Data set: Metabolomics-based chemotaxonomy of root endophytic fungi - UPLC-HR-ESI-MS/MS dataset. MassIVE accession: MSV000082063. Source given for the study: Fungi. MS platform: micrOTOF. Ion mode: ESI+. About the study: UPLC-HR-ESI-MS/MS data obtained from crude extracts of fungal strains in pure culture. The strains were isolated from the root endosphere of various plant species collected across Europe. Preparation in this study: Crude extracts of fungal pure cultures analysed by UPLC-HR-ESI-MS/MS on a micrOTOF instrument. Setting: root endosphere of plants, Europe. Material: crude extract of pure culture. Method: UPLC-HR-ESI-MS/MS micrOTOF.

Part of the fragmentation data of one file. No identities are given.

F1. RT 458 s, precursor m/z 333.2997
{273.1629, 38}, {247.1630, 49},
{232.1232, 35}, {223.1552, 29},
{220.1109, 35}, {209.1150, 29},
{201.1115, 38}, {171.1159, 62},
{130.0560, 31}, {102.1273, 100}

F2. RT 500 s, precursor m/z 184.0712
{182.0344, 60}, {181.0846, 69},
{140.0547, 59}, {126.9962, 81},
{115.0461, 100}, {106.9121, 86},
{106.0470, 66}, {102.9440, 69},
{95.0533, 85}, {95.0471, 93}

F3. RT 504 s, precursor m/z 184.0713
{182.0858, 24}, {181.0675, 100},
{155.0622, 28}, {126.9604, 45},
{116.9681, 23}, {116.0564, 19},
{115.0529, 30}, {100.0712, 20},
{100.0648, 23}, {95.0409, 18}
